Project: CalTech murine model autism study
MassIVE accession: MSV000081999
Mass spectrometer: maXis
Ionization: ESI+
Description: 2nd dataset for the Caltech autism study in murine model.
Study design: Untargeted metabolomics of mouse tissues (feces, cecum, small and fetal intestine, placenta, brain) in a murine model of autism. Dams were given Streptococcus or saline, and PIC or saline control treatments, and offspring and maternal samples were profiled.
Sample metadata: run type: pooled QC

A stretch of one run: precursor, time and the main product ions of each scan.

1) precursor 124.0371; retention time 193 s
80.049; 1519
90.949; 3039
97.082; 4431
106.031; 6583
113.962; 3164
115.939; 3039
115.967; 3797
124.040; 10000

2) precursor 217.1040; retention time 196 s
80.944; 496
90.975; 901
98.974; 946
133.965; 1306
134.968; 1036
150.953; 811
152.981; 811
153.989; 1081
158.013; 991
166.986; 1126
171.024; 1396
173.983; 2117
217.103; 10000

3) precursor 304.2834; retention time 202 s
85.059; 1160
97.060; 978
113.061; 906
130.046; 942
134.960; 906
143.084; 1014
160.945; 1305
166.014; 942
172.956; 870
178.999; 688
199.118; 761
216.971; 724
220.881; 688
229.982; 688
256.000; 906
256.263; 4131
265.236; 1377
287.199; 942
295.979; 870
302.240; 1812
302.315; 942
304.288; 10000

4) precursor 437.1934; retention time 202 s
209.188; 850
225.115; 972
241.986; 1053
257.958; 1012
265.178; 1255
282.914; 850
293.179; 972
295.931; 931
308.099; 1093
331.006; 1215
334.167; 1295
342.038; 1012
350.945; 972
375.031; 850
390.838; 931
391.108; 1133
399.147; 891
406.158; 1174
413.153; 850
416.910; 850
435.360; 972
437.187; 10000

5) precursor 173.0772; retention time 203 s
80.896; 748
83.086; 919
119.085; 612
131.039; 1055
131.931; 884
131.972; 919
149.001; 952
149.936; 748
151.954; 884
153.960; 646
155.109; 646
156.054; 748
157.158; 1428
167.923; 1327
167.947; 544
173.080; 10000

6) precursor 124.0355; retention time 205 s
78.036; 10000
80.049; 3676
90.945; 5735
96.042; 3383
113.965; 3676
115.943; 2500

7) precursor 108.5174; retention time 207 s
78.520; 1367
86.999; 1151
89.504; 1043
91.255; 468
96.009; 864
97.516; 864
98.512; 10000
108.517; 1007

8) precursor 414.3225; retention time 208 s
85.030; 2124
86.034; 764
95.088; 573
119.083; 4058
120.087; 2219
123.053; 645
129.069; 692
131.053; 620
135.075; 620
144.097; 764
191.178; 668
213.008; 549
255.890; 573
258.083; 549
258.937; 573
298.992; 549
299.905; 859
300.107; 645
322.984; 573
375.464; 645
381.257; 668
414.324; 10000

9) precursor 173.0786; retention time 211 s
97.991; 870
119.086; 559
131.932; 714
132.120; 435
143.977; 1398
167.947; 683
173.077; 10000

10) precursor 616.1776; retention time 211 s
224.126; 635
227.121; 551
275.088; 635
327.196; 593
436.069; 593
483.124; 657
483.175; 572
484.127; 678
497.138; 1123
498.146; 2839
499.151; 890
536.113; 572
539.278; 635
548.551; 699
557.166; 5146
558.173; 1737
559.172; 1313
560.889; 551
563.897; 699
567.909; 784
614.183; 826
616.176; 10000

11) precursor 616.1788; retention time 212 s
80.949; 312
129.102; 592
136.061; 463
147.074; 334
177.112; 345
236.066; 334
278.175; 560
316.168; 345
411.690; 409
437.190; 1281
439.185; 312
442.301; 312
450.022; 527
498.150; 1658
499.166; 312
530.987; 345
557.173; 3401
558.166; 1981
614.135; 570
614.167; 538
614.597; 366
616.179; 10000

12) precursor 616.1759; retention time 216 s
184.069; 386
242.151; 427
245.938; 441
288.199; 399
332.183; 441
387.898; 537
437.152; 482
437.196; 620
482.123; 454
495.160; 785
498.151; 1392
499.156; 703
508.677; 496
540.002; 482
555.171; 688
557.167; 3018
558.170; 799
559.171; 812
569.520; 441
594.919; 523
614.175; 1212
616.176; 10000

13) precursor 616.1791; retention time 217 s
129.101; 360
170.127; 437
185.132; 360
201.102; 373
223.132; 373
230.047; 514
243.116; 373
369.046; 373
370.071; 553
452.445; 450
490.209; 488
490.289; 771
494.151; 399
498.148; 1376
499.149; 565
532.008; 386
557.166; 2559
558.169; 1080
581.189; 475
610.357; 553
614.172; 386
616.177; 10000

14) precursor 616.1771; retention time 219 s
133.085; 435
187.068; 516
273.997; 484
348.073; 500
365.138; 484
371.161; 452
484.131; 726
497.144; 548
498.151; 2759
499.139; 855
499.284; 629
522.960; 806
557.166; 3420
558.161; 1210
560.924; 597
580.220; 500
606.377; 613
607.987; 565
613.150; 484
613.346; 742
614.173; 871
616.171; 10000

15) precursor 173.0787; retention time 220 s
126.092; 934
126.981; 872
132.005; 810
135.102; 717
150.964; 717
155.965; 841
162.069; 1152
173.079; 10000

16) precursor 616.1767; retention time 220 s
123.057; 533
129.113; 773
161.136; 481
200.138; 464
275.097; 602
376.938; 481
390.812; 447
421.252; 430
431.210; 447
432.029; 498
498.085; 584
498.144; 1117
499.151; 602
554.895; 447
557.164; 2578
558.172; 894
581.050; 498
588.393; 498
596.301; 464
600.175; 464
614.179; 1581
616.182; 10000

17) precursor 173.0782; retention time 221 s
76.023; 1560
132.000; 709
132.959; 993
138.035; 1241
155.971; 958
165.007; 603
173.077; 10000

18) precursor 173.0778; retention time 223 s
84.960; 667
100.077; 840
116.074; 609
127.943; 724
132.002; 638
133.925; 782
149.940; 1014
156.979; 754
173.078; 10000

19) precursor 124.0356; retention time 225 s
78.034; 5097
100.035; 6468
113.962; 6665
124.039; 10000

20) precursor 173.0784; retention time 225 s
82.027; 1378
89.904; 671
113.020; 742
119.089; 742
128.984; 389
131.082; 742
131.928; 2720
133.929; 1414
143.116; 707
143.995; 636
150.018; 919
158.061; 742
160.093; 1025
166.987; 1237
167.949; 636
168.901; 1025
173.079; 10000

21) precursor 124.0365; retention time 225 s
108.007; 4176
113.960; 1538
120.978; 4615
124.038; 10000

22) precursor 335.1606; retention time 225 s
115.969; 612
125.062; 919
142.959; 850
151.098; 646
158.997; 1122
165.129; 816
171.077; 1088
193.039; 816
232.839; 544
264.866; 884
277.090; 850
280.178; 748
285.140; 1157
294.836; 510
295.100; 578
312.059; 476
318.063; 1190
333.085; 544
333.120; 748
335.163; 10000

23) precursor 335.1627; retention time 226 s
119.015; 729
147.000; 547
150.060; 638
154.083; 912
174.022; 547
191.066; 1094
192.146; 1033
198.086; 729
198.994; 1033
223.162; 729
233.086; 821
233.910; 608
268.318; 729
273.161; 729
276.918; 729
283.063; 486
290.017; 821
307.136; 638
333.054; 851
333.097; 1033
333.198; 729
335.163; 10000

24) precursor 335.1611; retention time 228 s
166.987; 837
168.977; 1057
174.984; 1057
180.097; 1278
209.037; 969
231.918; 925
233.005; 1013
269.868; 881
277.927; 1366
279.834; 1013
280.960; 925
288.845; 1586
292.983; 837
295.864; 837
297.030; 1146
302.149; 749
304.027; 1366
306.047; 969
309.988; 1234
319.758; 969
333.318; 837
335.157; 10000

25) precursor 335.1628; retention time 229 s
129.088; 776
135.080; 991
149.061; 733
203.023; 905
207.171; 1035
220.101; 776
252.069; 1250
265.954; 1035
266.127; 776
267.892; 560
296.147; 1422
316.202; 948
331.112; 517
333.067; 862
333.189; 991
335.161; 10000

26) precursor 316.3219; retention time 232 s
86.096; 473
88.075; 771
106.083; 526
116.104; 508
117.042; 455
147.969; 420
149.060; 438
159.118; 438
162.947; 455
177.097; 665
197.807; 368
209.148; 490
220.771; 490
235.103; 438
255.162; 385
279.225; 735
296.219; 701
297.243; 420
298.310; 595
298.861; 385
299.852; 526
316.323; 10000

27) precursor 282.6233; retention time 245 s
107.968; 5229
136.933; 7998
154.942; 4307
163.073; 3691
169.167; 3076
172.951; 3076
175.143; 2461
180.183; 3230
184.995; 3538
186.068; 4922
187.028; 3538
191.790; 3999
194.961; 3538
204.053; 4460
205.053; 2307
211.026; 3691
226.010; 3230
228.978; 10000
240.092; 2922
243.234; 4307
249.124; 3999
260.973; 2769

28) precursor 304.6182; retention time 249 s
76.035; 6670
81.067; 5000
88.043; 10000
91.055; 6114
104.111; 6299
106.049; 5559
118.921; 7778
131.085; 5187
136.931; 5187
154.940; 8708
172.952; 4444
185.080; 8153
202.873; 5559
223.081; 8153
228.975; 5559
230.994; 5000
231.064; 8153
261.112; 6670
264.742; 7222
270.114; 7965
284.106; 5371
303.115; 5371

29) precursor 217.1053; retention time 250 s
126.032; 847
133.927; 820
133.975; 601
134.017; 464
142.075; 820
151.931; 929
153.020; 820
154.054; 382
156.887; 847
159.112; 738
171.076; 492
177.012; 355
193.015; 410
195.029; 519
211.013; 629
215.090; 1093
217.104; 10000

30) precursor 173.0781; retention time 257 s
113.019; 1306
116.927; 1242
133.933; 732
137.051; 382
139.069; 637
143.974; 828
149.932; 1338
153.959; 923
154.963; 1115
167.948; 510
170.974; 764
173.077; 10000

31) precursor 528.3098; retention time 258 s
97.066; 693
98.982; 748
117.071; 665
119.085; 1025
136.929; 693
153.157; 1191
157.096; 997
175.103; 776
186.015; 803
199.157; 693
210.965; 942
281.932; 969
295.171; 803
384.885; 942
386.279; 1053
387.281; 1136
387.769; 776
389.302; 1136
467.215; 1606
492.229; 886
525.303; 693
528.312; 10000

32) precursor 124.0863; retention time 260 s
116.969; 2203
124.087; 10000

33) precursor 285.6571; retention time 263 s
85.099; 1730
112.987; 2330
115.962; 1880
118.925; 2256
131.000; 1578
136.919; 1203
140.135; 1278
141.088; 2106
158.033; 1804
177.153; 1428
184.071; 2856
190.967; 3008
217.987; 1354
239.146; 2030
240.101; 2180
244.023; 1504
248.991; 2632
258.038; 4963
260.960; 1880
268.145; 3835
274.758; 2708
277.157; 10000

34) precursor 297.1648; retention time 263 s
85.102; 3359
91.059; 2761
104.105; 6270
118.914; 2986
170.909; 4031
181.056; 2686
184.076; 10000
212.945; 2761
237.991; 6343
239.236; 3059
240.097; 4329
254.014; 2910
256.001; 8506
258.009; 4626
270.967; 3508
274.019; 3208
276.988; 3955
277.156; 6196
286.153; 3508
287.957; 3730
293.149; 5972
294.145; 2686

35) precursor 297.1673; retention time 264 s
81.069; 4624
95.084; 4751
97.103; 6001
125.000; 6875
158.023; 3999
167.045; 4250
184.070; 4500
198.090; 3999
212.970; 3999
214.943; 7500
233.947; 3999
237.117; 4500
239.233; 8623
240.098; 7627
256.001; 10000
257.027; 4624
258.026; 5874
276.022; 3875
276.116; 4126
284.138; 4126
293.123; 4624
294.154; 5249

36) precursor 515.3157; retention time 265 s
86.095; 1257
104.106; 5171
146.982; 1885
162.947; 575
179.082; 629
184.076; 682
286.106; 557
287.141; 682
313.198; 754
313.271; 1077
340.895; 808
401.021; 575
450.036; 592
451.932; 646
459.252; 10000
460.219; 646
460.251; 1903
461.215; 521
473.294; 521
483.253; 521
485.774; 916
515.313; 7305

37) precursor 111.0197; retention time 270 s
87.001; 2673
88.006; 7622
88.022; 3367
92.049; 2773
95.955; 2573
96.010; 8516
97.011; 9209
99.005; 2178
100.010; 2079
106.015; 10000
109.017; 4753

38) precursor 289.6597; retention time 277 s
83.088; 6774
95.086; 8871
113.999; 5323
121.100; 5484
177.159; 6935
180.959; 4677
188.117; 5484
211.919; 4355
212.993; 5323
214.941; 7419
225.992; 7581
233.921; 4677
238.066; 5000
240.098; 8871
242.003; 4194
243.915; 6129
250.920; 5000
256.003; 10000
274.018; 7581
280.131; 4355
287.125; 5161
288.143; 7258

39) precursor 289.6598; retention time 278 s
104.107; 3379
124.996; 1892
164.991; 2433
184.082; 1892
185.082; 2568
190.925; 2028
193.013; 2028
214.961; 2500
216.929; 1959
216.956; 2162
223.892; 1959
223.998; 2162
224.110; 2028
224.938; 2703
237.991; 2974
240.071; 2028
240.101; 10000
241.096; 3784
256.005; 7837
265.254; 3582
272.887; 2433
288.139; 2433

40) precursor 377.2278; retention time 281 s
86.096; 638
97.107; 820
107.087; 615
109.103; 865
180.138; 547
184.072; 6426
185.072; 547
198.934; 547
202.892; 706
208.892; 592
221.979; 501
228.979; 638
254.178; 638
258.122; 729
280.993; 547
294.277; 729
313.301; 775
331.122; 934
336.954; 660
351.874; 797
358.121; 729
377.230; 10000

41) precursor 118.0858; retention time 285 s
94.942; 623
118.085; 10000

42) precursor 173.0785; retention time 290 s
116.988; 434
117.992; 665
131.949; 809
149.939; 896
149.968; 636
153.961; 867
155.971; 2600
173.078; 10000

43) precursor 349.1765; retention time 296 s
127.037; 601
137.059; 574
155.884; 522
171.052; 652
184.123; 548
214.988; 522
221.890; 470
228.925; 705
239.885; 627
247.121; 1122
254.914; 496
261.046; 496
266.070; 679
266.930; 652
291.951; 548
309.127; 496
310.895; 627
333.965; 757
338.991; 548
347.148; 496
347.199; 470
349.177; 10000

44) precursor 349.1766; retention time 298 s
123.082; 505
136.053; 585
137.047; 771
142.023; 585
143.092; 665
185.134; 905
202.916; 718
216.884; 585
228.909; 905
254.174; 905
273.184; 745
276.936; 558
284.952; 825
290.057; 878
292.225; 718
322.243; 798
324.366; 798
326.970; 665
343.800; 638
347.030; 612
347.135; 585
349.178; 10000

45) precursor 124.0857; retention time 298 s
96.045; 5000
110.036; 10000
113.962; 7222
115.963; 7222
124.087; 9722

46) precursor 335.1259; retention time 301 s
91.053; 619
115.085; 577
133.063; 453
170.031; 515
199.122; 495
204.974; 557
211.052; 598
223.027; 557
240.101; 660
260.893; 742
264.067; 598
266.941; 433
275.106; 412
275.152; 453
279.932; 412
304.981; 515
305.025; 453
310.811; 763
320.292; 495
328.860; 453
331.209; 577
335.127; 10000

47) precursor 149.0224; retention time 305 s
84.042; 800
130.091; 1100
133.153; 767
133.971; 833
139.070; 1166
149.023; 10000

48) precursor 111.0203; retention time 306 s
87.003; 2086
97.009; 10000
99.015; 4604
100.011; 5181
100.936; 1870
102.956; 1726
105.017; 2878
106.014; 4531
107.016; 2302
109.020; 3093

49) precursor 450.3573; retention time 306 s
85.026; 699
97.103; 622
137.048; 777
144.104; 596
155.010; 699
157.049; 907
162.949; 1062
163.112; 984
173.078; 777
193.913; 751
289.252; 596
294.845; 829
294.882; 596
326.817; 570
340.411; 881
351.189; 855
357.146; 570
375.110; 725
389.267; 2073
448.287; 674
448.344; 622
450.363; 10000

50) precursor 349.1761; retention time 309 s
131.080; 1357
136.062; 947
147.053; 1070
179.935; 741
221.057; 1029
250.930; 1482
251.901; 864
253.028; 782
262.114; 1029
279.953; 823
281.094; 988
281.148; 2263
289.912; 1111
290.911; 1399
293.169; 1152
309.145; 1564
312.872; 1317
319.136; 823
324.898; 947
331.179; 1235
347.265; 864
349.180; 10000

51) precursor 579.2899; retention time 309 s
128.079; 848
131.049; 1091
135.003; 909
142.081; 1000
143.070; 848
184.082; 818
237.097; 939
272.955; 909
292.194; 788
301.142; 10000
302.149; 1727
307.983; 848
370.903; 757
400.903; 1030
410.919; 848
425.843; 788
429.310; 788
438.338; 1152
499.709; 879
514.920; 939
519.286; 788
534.195; 1152

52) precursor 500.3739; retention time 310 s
90.063; 1224
93.071; 1266
123.111; 1350
136.062; 970
140.070; 1097
143.082; 1266
144.102; 1055
163.099; 1266
186.016; 1013
237.223; 886
307.801; 844
324.179; 1013
325.942; 1224
341.183; 844
356.824; 886
357.138; 1309
358.409; 970
389.816; 970
411.041; 1013
441.142; 928
446.056; 844
500.370; 10000

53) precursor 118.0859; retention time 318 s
116.970; 1050
116.993; 335
117.068; 396
117.958; 274
118.086; 10000

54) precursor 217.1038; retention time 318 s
133.929; 390
165.004; 682
165.077; 909
170.945; 779
174.941; 682
178.913; 617
180.068; 682
180.989; 1201
208.911; 682
217.105; 10000

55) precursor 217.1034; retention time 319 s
135.929; 700
135.962; 375
149.010; 425
151.940; 550
151.967; 450
173.981; 525
175.110; 675
192.999; 500
217.105; 10000

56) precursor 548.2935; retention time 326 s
88.040; 2261
89.058; 1608
124.115; 1508
149.100; 1608
184.075; 4021
187.091; 2664
207.998; 2261
247.204; 1508
252.161; 1608
312.991; 1558
349.252; 1608
367.211; 2010
443.221; 2261
453.765; 2111
461.261; 7788
462.273; 1959
487.276; 5981
488.281; 2764
528.474; 1558
529.366; 1508
530.376; 2211
546.367; 10000

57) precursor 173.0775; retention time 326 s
116.976; 750
125.964; 844
136.932; 750
142.057; 1000
149.963; 938
150.967; 969
151.943; 781
153.954; 625
154.963; 1031
155.976; 1625
167.971; 719
169.951; 625
173.076; 10000

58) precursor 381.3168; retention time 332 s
89.061; 1038
109.104; 1411
129.071; 996
171.112; 1245
185.133; 1162
195.117; 1951
213.160; 2449
227.055; 872
227.181; 872
235.928; 1121
237.154; 1287
248.091; 1121
269.196; 955
299.234; 913
318.992; 1453
354.855; 955
357.246; 1245
358.656; 1287
360.825; 996
363.302; 1536
365.312; 996
381.316; 10000

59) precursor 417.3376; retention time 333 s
97.100; 1503
109.101; 2394
129.100; 2864
145.079; 1315
179.107; 1361
179.988; 1267
189.159; 1221
259.035; 1361
268.878; 1127
271.202; 2113
311.662; 1315
351.977; 1221
360.404; 1783
365.428; 1267
371.168; 1455
379.161; 1361
391.842; 1127
401.142; 2159
403.189; 1127
412.822; 1221
415.251; 1080
417.338; 10000

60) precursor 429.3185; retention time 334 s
85.028; 1107
93.069; 598
136.062; 457
150.897; 422
183.067; 369
195.064; 562
244.012; 439
261.135; 580
323.919; 299
330.166; 545
341.308; 404
363.135; 352
367.084; 369
373.013; 492
384.859; 387
384.979; 369
385.219; 387
390.094; 422
403.749; 369
427.287; 369
427.359; 422
429.320; 10000
